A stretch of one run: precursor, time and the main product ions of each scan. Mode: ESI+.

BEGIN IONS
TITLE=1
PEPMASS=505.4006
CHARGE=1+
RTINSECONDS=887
375.003 101
385.176 83
421.055 97
431.223 91
445.135 186
446.216 113
447.140 291
460.932 133
469.174 120
487.253 516
488.223 366
488.869 87
496.840 999
497.483 308
END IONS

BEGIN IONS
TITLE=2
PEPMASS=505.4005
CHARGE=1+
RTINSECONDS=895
301.369 80
373.296 113
417.418 77
420.953 227
431.405 94
445.181 204
446.190 132
447.143 258
451.778 74
469.514 82
470.465 98
487.306 674
488.274 516
497.009 999
END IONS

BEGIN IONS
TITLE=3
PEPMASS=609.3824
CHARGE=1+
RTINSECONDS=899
363.246 110
419.192 795
475.278 999
479.335 162
521.412 179
524.160 140
548.808 170
549.446 412
551.328 411
553.435 275
590.563 208
591.377 744
592.486 288
601.042 111
END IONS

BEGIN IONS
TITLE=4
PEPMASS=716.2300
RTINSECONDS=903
133.086 38
149.044 45
223.064 71
225.042 45
237.080 500
267.000 49
281.051 190
285.010 96
299.060 79
341.018 339
355.070 999
359.029 206
371.101 109
429.089 240
END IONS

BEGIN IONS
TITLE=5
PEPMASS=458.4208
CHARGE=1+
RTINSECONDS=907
156.117 20
174.143 219
325.326 322
373.143 8
440.413 40
441.419 39
458.416 999
END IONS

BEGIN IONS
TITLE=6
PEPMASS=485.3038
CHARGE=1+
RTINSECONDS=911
123.042 533
164.922 758
181.084 929
195.100 576
209.080 556
237.111 652
242.052 437
253.142 417
256.263 999
325.168 475
329.172 515
353.193 743
425.183 718
425.250 552
END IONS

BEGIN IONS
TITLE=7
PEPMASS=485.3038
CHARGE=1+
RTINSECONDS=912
256.264 246
353.251 172
355.240 232
359.291 177
397.252 247
411.410 161
425.199 596
427.356 336
429.328 155
441.133 169
466.391 204
467.278 999
468.337 354
476.221 239
END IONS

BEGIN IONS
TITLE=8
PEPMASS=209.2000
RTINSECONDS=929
113.030 61
124.141 101
135.138 69
149.054 581
151.197 93
152.148 223
163.155 132
166.175 93
167.086 350
177.146 31
182.185 483
191.080 999
192.120 112
END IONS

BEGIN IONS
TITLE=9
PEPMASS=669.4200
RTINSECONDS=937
195.097 95
209.078 101
283.264 204
300.915 97
319.215 85
387.123 89
443.167 102
499.241 567
499.475 93
500.239 119
522.447 86
555.304 999
556.305 224
611.365 602
END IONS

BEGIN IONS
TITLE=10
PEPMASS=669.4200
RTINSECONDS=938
311.177 59
409.216 52
539.261 78
595.351 79
606.270 67
609.161 117
611.292 404
613.213 52
625.160 52
633.199 52
651.348 143
652.596 48
660.296 47
669.415 999
END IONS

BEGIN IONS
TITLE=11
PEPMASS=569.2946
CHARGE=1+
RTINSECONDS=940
401.107 190
457.170 999
513.233 145
END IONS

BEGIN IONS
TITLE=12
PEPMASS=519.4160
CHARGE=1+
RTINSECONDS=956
387.194 149
391.123 164
431.458 179
434.141 216
456.958 144
459.134 401
460.316 208
461.210 580
475.254 166
484.476 144
501.289 999
502.220 552
510.733 183
513.477 233
END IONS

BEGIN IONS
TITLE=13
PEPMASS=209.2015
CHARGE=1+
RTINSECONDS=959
100.084 84
109.123 29
123.164 49
139.138 270
149.024 579
151.165 96
152.110 273
153.158 109
163.204 73
167.069 511
181.137 59
191.072 999
192.181 149
206.153 35
END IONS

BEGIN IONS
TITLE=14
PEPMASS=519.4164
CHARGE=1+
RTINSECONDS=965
255.168 111
387.366 94
433.939 341
435.057 158
443.441 98
459.204 365
460.079 162
461.215 626
501.339 999
502.328 253
504.160 101
510.374 142
511.085 145
513.743 218
END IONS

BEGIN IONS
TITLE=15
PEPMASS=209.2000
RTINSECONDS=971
121.133 28
123.144 54
124.153 95
135.059 63
149.026 620
151.142 161
152.160 294
153.102 110
163.197 105
166.209 74
167.083 410
181.089 47
191.200 999
206.198 39
END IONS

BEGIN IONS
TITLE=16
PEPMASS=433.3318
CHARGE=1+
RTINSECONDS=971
95.027 37
98.984 369
119.085 39
149.024 999
151.043 63
208.954 85
210.952 70
265.994 51
343.015 112
344.016 88
345.014 238
361.028 92
363.026 208
428.756 36
END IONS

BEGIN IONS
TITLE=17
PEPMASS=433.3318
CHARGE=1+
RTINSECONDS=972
85.115 404
127.113 742
141.151 641
149.045 216
275.087 999
289.114 878
293.193 191
307.173 217
321.018 119
343.119 76
344.068 76
345.125 242
415.312 189
416.257 172
END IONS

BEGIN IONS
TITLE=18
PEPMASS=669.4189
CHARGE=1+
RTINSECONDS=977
329.182 28
377.058 40
425.492 35
483.532 46
485.362 26
555.308 39
571.445 29
609.447 60
611.308 999
613.194 69
651.212 123
652.184 57
661.495 51
669.415 539
END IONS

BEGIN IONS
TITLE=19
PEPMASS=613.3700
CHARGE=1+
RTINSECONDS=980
444.182 82
445.185 98
499.240 56
500.244 454
501.248 999
556.308 56
557.310 247
613.375 25
END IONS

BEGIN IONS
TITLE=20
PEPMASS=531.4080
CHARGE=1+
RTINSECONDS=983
111.104 94
122.997 20
125.146 28
167.157 42
185.159 36
273.171 426
291.152 328
345.189 999
513.330 524
END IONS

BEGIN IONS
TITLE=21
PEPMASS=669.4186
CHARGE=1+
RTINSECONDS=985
273.773 82
397.255 76
429.278 69
465.460 89
470.536 103
495.295 82
549.261 72
593.438 113
609.436 90
611.436 999
625.327 90
650.701 113
652.598 112
654.532 82
END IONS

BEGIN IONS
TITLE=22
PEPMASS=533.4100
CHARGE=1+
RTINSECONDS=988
111.101 128
167.198 69
185.231 52
273.196 199
274.205 264
275.162 364
291.144 117
292.201 160
293.190 297
345.247 273
346.226 578
347.208 999
514.417 278
515.389 867
END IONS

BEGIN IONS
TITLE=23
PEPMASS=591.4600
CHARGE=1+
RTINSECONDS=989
285.147 32
291.331 51
387.221 32
447.258 34
503.270 51
506.115 72
517.188 64
519.037 39
531.358 173
532.469 143
533.449 289
561.133 31
573.343 999
574.431 505
END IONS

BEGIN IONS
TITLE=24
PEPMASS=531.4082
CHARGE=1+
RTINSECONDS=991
111.119 96
125.088 29
167.168 49
185.175 37
273.168 447
291.166 312
345.206 999
512.507 36
513.361 540
END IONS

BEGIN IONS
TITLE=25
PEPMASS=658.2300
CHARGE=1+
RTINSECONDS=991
163.061 70
237.080 999
238.081 304
239.077 416
311.098 44
312.100 21
313.097 46
END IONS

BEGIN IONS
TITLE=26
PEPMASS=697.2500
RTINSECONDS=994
311.148 264
469.291 213
597.176 242
599.557 183
609.157 168
612.232 227
613.105 304
637.372 563
638.392 210
639.157 236
653.002 389
678.828 194
679.564 999
680.472 590
END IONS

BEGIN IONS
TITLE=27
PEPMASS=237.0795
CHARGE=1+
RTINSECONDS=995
104.085 405
109.114 71
123.048 83
125.058 51
135.122 55
167.147 85
177.127 161
179.191 320
180.193 100
181.210 65
195.166 109
209.104 59
219.152 999
220.240 134
END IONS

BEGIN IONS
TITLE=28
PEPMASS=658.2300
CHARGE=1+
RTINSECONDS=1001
163.061 51
237.080 999
238.080 284
239.076 369
311.099 35
313.096 45
END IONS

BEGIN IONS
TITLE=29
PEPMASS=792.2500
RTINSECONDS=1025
184.068 75
355.099 69
371.244 69
431.137 113
447.105 71
503.148 97
504.121 140
505.076 347
521.272 73
742.267 166
743.198 999
756.334 56
757.228 235
774.549 77
END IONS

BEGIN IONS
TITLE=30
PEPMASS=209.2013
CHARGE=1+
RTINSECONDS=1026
124.155 145
133.099 36
139.128 342
148.993 664
151.091 158
152.169 227
153.073 149
163.143 69
166.208 36
167.122 313
177.106 36
182.231 405
191.056 999
192.194 157
END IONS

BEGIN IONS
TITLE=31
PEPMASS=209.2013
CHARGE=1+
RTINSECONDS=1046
99.137 45
111.033 44
124.150 159
139.175 310
149.036 524
151.107 127
153.190 121
163.107 95
166.995 529
168.028 37
181.209 56
182.171 488
191.055 999
192.158 100
END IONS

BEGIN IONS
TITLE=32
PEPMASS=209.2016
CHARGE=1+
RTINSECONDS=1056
95.130 46
109.146 36
113.151 54
124.133 169
135.167 52
139.113 361
149.055 650
151.040 78
152.176 262
166.188 122
167.061 542
181.157 70
182.211 578
191.144 999
END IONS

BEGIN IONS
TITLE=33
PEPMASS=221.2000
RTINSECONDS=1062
109.105 41
125.085 48
135.111 46
161.145 148
162.117 79
163.082 151
165.215 47
173.175 50
175.200 192
177.156 46
179.181 140
193.155 142
203.208 999
204.136 226
END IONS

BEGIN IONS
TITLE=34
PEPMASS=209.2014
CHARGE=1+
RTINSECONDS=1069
109.083 25
121.143 43
123.161 31
135.155 56
139.130 330
149.044 646
151.038 74
153.201 133
163.208 88
167.034 430
177.069 33
181.051 72
191.042 999
192.179 193
END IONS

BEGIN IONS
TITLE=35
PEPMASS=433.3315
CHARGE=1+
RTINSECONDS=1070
85.089 358
99.076 221
127.079 675
141.094 845
149.000 240
275.059 999
288.308 66
289.144 854
293.168 262
307.216 228
320.905 104
375.115 66
415.335 187
416.250 226
END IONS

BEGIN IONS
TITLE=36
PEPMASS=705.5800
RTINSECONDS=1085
184.074 999
185.077 257
186.078 105
END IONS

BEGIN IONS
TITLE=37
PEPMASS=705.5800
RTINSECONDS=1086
184.107 999
185.033 262
186.086 107
686.583 42
687.650 123
END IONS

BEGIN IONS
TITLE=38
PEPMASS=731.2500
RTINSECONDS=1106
125.000 22
184.074 999
185.077 139
237.080 246
238.080 85
END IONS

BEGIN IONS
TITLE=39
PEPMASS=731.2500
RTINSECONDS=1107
184.060 234
185.062 41
237.084 85
238.094 35
681.346 126
682.255 999
712.646 30
END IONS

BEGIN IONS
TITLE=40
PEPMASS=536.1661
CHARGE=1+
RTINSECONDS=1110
147.066 140
149.045 442
167.056 53
221.085 144
223.064 98
225.043 31
239.096 39
281.052 999
299.062 629
326.967 127
341.019 148
344.977 154
359.029 102
415.038 492
END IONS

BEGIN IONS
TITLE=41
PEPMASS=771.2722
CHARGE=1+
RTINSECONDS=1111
184.112 23
587.614 22
590.681 21
711.513 999
712.532 539
753.659 31
END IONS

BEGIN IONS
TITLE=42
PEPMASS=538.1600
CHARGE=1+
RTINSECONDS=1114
147.066 257
149.045 764
151.042 236
221.085 166
281.052 849
282.052 401
283.049 999
299.062 522
300.063 255
301.060 635
328.964 169
343.016 198
346.975 239
417.035 765
END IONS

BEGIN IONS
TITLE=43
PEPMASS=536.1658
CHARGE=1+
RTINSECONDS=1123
147.066 151
149.045 442
167.056 40
221.085 131
223.064 92
225.044 32
239.097 34
281.052 999
299.062 613
326.967 129
341.019 138
344.977 152
359.029 94
415.038 471
END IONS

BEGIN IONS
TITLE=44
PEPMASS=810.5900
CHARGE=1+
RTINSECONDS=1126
184.033 999
185.007 272
186.089 86
648.614 46
752.525 41
780.548 33
793.533 154
810.585 125
END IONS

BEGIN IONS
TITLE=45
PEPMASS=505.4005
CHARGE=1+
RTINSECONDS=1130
357.189 41
401.317 48
417.270 145
427.329 41
429.291 39
443.246 44
445.193 107
446.340 53
447.312 99
470.464 73
487.411 408
488.344 244
497.139 420
505.393 999
END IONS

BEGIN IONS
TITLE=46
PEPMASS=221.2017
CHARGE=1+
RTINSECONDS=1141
112.951 19
121.115 44
133.090 42
161.074 49
162.068 54
163.110 86
164.165 40
165.148 29
175.179 64
179.105 59
193.149 35
203.126 286
204.172 131
221.200 999
END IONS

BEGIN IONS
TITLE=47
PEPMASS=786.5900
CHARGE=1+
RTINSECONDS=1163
184.030 999
185.031 262
186.036 104
727.541 47
END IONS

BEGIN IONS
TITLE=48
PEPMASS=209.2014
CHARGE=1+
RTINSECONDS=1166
83.106 35
113.147 32
124.136 111
139.145 310
149.128 606
151.187 58
152.132 421
153.165 132
166.205 59
167.072 448
177.211 42
181.223 60
191.102 999
192.227 111
END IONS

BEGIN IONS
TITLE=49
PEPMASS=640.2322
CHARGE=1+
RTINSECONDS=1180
207.149 33
237.103 999
283.354 74
311.241 118
355.141 46
371.159 165
385.225 66
459.277 33
519.337 38
555.194 41
582.538 54
621.875 35
622.689 124
623.665 407
END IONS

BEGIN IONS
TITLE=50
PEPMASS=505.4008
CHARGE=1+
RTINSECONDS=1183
315.216 60
333.118 51
364.253 66
387.293 58
405.161 49
420.997 108
445.171 227
446.348 66
447.202 118
487.294 410
488.314 389
496.834 437
497.519 190
505.394 999
END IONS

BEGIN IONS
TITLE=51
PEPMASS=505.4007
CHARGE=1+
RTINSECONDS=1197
386.777 131
406.654 126
417.360 110
420.093 174
424.928 115
429.289 96
445.321 175
446.198 116
447.255 161
469.383 94
487.475 728
488.386 765
496.832 999
497.463 435
END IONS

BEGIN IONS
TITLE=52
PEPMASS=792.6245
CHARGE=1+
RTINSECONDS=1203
104.107 248
125.000 28
146.983 27
184.074 999
262.253 235
478.330 289
479.333 38
651.538 47
733.511 23
774.583 52
END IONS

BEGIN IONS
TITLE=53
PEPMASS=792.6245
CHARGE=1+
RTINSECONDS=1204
184.123 132
262.262 86
478.415 450
479.358 65
612.659 225
630.717 77
651.049 60
651.715 433
664.056 189
733.607 315
734.709 203
756.651 75
774.648 999
775.461 119
END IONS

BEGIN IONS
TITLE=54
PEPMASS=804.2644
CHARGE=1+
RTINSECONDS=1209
237.059 164
311.088 22
533.126 25
754.604 159
755.230 999
END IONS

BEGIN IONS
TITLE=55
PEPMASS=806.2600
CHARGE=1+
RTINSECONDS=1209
163.061 34
223.064 25
237.080 999
238.081 257
239.076 265
311.099 57
312.100 20
313.096 25
END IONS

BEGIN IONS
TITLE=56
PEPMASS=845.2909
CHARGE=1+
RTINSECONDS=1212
478.390 384
479.388 270
480.431 160
504.430 999
505.322 235
546.331 128
588.417 202
760.691 430
774.679 559
784.652 952
785.604 536
786.673 156
815.208 198
826.888 115
END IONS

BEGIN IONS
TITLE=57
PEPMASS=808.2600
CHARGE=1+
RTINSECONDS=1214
146.982 108
163.061 44
184.073 107
237.080 999
238.081 501
239.076 685
240.079 138
241.074 50
264.269 87
265.273 81
311.097 38
313.096 58
504.350 39
625.521 64
END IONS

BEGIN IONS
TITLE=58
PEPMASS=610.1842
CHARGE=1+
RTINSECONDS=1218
147.066 46
149.045 146
221.085 321
239.096 84
267.000 109
281.052 211
285.010 204
299.062 126
326.967 29
344.977 32
355.071 999
400.986 154
415.038 112
418.996 39
END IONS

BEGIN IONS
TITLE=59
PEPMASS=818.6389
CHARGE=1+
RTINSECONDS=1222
478.312 62
504.324 203
677.265 44
758.475 22
759.641 72
760.570 999
782.452 78
783.615 25
789.537 20
798.518 24
801.662 73
END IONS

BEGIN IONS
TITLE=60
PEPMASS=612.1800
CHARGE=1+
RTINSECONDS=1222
149.045 246
221.085 397
222.086 122
223.081 155
266.999 122
281.052 216
283.049 166
285.011 279
287.008 197
299.063 128
355.071 603
356.072 404
357.069 999
402.984 235
END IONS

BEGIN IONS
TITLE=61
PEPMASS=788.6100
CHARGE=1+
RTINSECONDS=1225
184.042 999
184.990 246
186.022 97
771.579 21
END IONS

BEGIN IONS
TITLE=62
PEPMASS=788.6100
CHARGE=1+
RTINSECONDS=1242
125.000 43
184.074 999
185.077 240
186.078 100
END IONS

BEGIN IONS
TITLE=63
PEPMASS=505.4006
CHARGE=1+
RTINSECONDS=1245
283.204 104
332.821 94
444.880 222
446.181 109
447.213 999
449.436 172
461.348 155
469.247 121
470.284 149
475.430 96
487.315 823
488.353 734
496.754 797
497.489 458
END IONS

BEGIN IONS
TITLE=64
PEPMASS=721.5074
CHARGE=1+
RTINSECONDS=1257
307.314 301
477.285 406
533.337 363
571.376 706
580.306 362
597.555 267
609.268 626
633.311 347
635.067 310
640.128 400
661.714 679
663.403 999
664.189 633
678.623 255
END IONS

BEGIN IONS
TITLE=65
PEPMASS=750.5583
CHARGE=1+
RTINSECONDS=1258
125.000 26
184.074 999
185.077 247
186.078 115
551.326 28
END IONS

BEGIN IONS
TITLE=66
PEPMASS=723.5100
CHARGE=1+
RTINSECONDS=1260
284.304 22
599.602 88
607.324 36
608.480 50
620.923 34
663.493 546
664.525 999
679.315 28
687.497 20
705.521 274
706.600 279
END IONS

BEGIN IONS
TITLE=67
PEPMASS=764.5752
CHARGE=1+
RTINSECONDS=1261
102.128 999
184.074 82
746.428 25
END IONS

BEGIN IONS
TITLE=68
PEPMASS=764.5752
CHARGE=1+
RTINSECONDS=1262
184.175 266
262.284 206
378.288 292
583.740 311
584.660 373
663.528 999
679.428 342
704.389 240
720.730 218
721.737 179
728.917 218
745.467 157
746.469 749
747.642 673
END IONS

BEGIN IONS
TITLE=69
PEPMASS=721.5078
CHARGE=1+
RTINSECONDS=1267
184.018 999
185.044 609
465.093 260
491.430 241
507.376 273
588.978 228
621.042 210
636.409 203
661.380 866
663.542 735
675.601 207
676.556 233
703.686 512
712.873 424
END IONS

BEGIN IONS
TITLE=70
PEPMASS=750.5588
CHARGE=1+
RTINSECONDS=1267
159.921 30
184.074 999
185.077 167
186.078 39
344.240 33
358.993 36
548.915 33
621.449 35
END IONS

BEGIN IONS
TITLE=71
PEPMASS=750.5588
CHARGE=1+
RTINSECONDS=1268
184.054 999
600.023 196
609.401 418
625.606 343
626.483 342
663.643 246
665.812 191
677.885 155
691.376 578
692.489 194
707.412 496
715.305 200
732.596 550
733.644 185
END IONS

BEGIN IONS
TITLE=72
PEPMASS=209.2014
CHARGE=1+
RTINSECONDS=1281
121.118 33
123.160 45
135.181 41
149.022 558
151.158 37
153.192 151
163.173 80
166.207 140
167.091 460
173.183 38
181.176 63
182.208 748
191.085 999
206.236 38
END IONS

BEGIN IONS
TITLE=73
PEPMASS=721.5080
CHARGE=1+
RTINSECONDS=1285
184.040 756
185.157 77
457.397 24
483.317 29
501.426 23
633.345 53
635.893 41
661.481 62
663.035 44
663.715 38
677.398 21
703.632 130
704.512 29
721.508 999
END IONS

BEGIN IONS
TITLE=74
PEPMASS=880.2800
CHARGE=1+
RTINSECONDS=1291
163.061 44
207.070 22
223.064 40
237.080 999
238.081 268
239.076 225
311.099 57
312.100 22
313.097 21
END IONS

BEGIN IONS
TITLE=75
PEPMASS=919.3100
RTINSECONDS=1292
310.228 206
492.313 290
768.558 627
769.590 499
818.576 649
833.662 500
834.654 999
855.648 158
858.564 280
859.493 676
860.725 301
861.665 296
900.606 258
901.604 361
END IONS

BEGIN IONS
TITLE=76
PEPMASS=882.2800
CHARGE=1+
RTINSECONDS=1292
163.061 59
223.064 30
225.060 22
237.080 999
238.081 454
239.077 590
240.077 102
241.072 33
311.099 49
312.100 32
313.096 48
END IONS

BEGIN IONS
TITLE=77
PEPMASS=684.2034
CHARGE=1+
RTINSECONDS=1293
149.045 248
207.033 97
221.085 460
225.044 253
239.096 114
267.000 94
281.052 194
285.011 164
299.063 108
341.019 999
355.071 645
359.030 659
400.986 154
429.090 386
END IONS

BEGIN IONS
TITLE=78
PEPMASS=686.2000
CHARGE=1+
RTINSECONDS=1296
149.045 477
221.085 649
225.044 375
341.019 884
342.019 488
343.016 999
355.071 598
356.072 314
357.069 713
359.030 623
360.031 326
361.027 631
429.090 222
431.088 503
END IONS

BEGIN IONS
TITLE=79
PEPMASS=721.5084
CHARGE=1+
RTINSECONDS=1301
153.892 119
159.146 93
159.854 93
168.836 94
184.074 999
214.061 101
252.995 90
254.122 90
298.933 105
411.895 92
430.509 107
495.514 104
526.083 97
600.437 101
END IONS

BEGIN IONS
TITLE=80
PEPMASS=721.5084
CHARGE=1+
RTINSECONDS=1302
184.145 75
372.949 25
533.410 27
591.294 38
597.825 26
636.546 33
645.662 30
647.443 28
661.371 92
663.279 53
703.253 80
703.926 54
704.600 81
721.515 999
END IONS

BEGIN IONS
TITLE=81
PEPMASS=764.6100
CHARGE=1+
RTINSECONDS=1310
184.058 999
185.058 246
186.045 94
640.609 24
746.474 24
END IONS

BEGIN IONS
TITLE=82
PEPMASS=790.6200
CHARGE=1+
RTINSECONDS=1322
184.036 999
185.051 240
186.058 113
666.664 143
773.700 43
END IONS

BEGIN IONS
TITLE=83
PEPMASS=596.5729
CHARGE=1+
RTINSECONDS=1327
105.005 834
133.088 999
161.096 908
246.305 750
420.386 858
436.445 979
470.344 803
END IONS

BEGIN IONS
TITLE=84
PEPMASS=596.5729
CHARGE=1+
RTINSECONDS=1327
449.330 60
467.343 201
483.053 67
511.218 110
523.273 331
535.699 81
536.656 106
537.493 109
538.411 204
539.178 65
561.247 76
577.814 153
578.474 402
579.520 999
END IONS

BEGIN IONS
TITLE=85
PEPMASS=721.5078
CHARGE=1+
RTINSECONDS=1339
481.326 183
493.233 230
591.237 281
607.565 201
636.485 462
658.573 255
661.455 673
662.493 182
663.390 585
665.056 274
677.502 192
689.385 173
703.400 999
704.403 374
END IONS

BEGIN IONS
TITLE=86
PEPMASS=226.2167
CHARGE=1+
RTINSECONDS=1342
83.106 27
86.112 856
100.113 999
124.884 30
127.140 57
141.146 551
150.106 144
165.199 28
166.148 760
167.166 626
169.152 105
180.113 56
208.132 384
209.225 123
END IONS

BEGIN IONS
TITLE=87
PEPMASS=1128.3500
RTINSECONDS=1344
509.318 182
599.594 192
832.693 201
920.900 224
978.656 326
998.425 225
1043.479 999
1046.734 234
1068.410 456
1070.718 226
1084.613 331
1098.078 296
1111.065 749
1112.168 178
END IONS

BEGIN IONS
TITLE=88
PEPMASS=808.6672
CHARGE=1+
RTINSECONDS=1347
146.982 65
184.074 999
185.077 242
186.078 196
199.048 65
262.254 150
360.777 60
549.204 52
625.575 319
637.446 54
649.786 53
655.946 69
749.567 116
790.487 77
END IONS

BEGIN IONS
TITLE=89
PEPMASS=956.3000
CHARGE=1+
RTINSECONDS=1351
163.061 53
207.069 25
223.065 41
225.061 21
237.080 999
238.080 394
239.077 454
240.078 78
241.073 29
311.098 33
312.101 27
313.097 36
END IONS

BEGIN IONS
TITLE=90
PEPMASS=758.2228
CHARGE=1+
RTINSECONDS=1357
147.066 187
149.045 531
221.085 489
225.043 265
239.096 127
281.052 999
285.010 117
299.062 620
341.019 698
344.977 138
355.071 452
359.029 467
415.038 552
429.090 171
END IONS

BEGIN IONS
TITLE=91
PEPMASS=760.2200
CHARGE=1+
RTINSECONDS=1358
149.045 825
221.085 550
225.044 337
281.052 999
282.052 452
283.049 372
299.062 642
341.019 589
342.019 319
343.017 335
355.071 385
359.030 378
415.038 369
417.035 391
END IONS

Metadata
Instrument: LTQ Velos ETD
Run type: pooled QC
Method: lipidomics LC-MS/MS positive mode
Title: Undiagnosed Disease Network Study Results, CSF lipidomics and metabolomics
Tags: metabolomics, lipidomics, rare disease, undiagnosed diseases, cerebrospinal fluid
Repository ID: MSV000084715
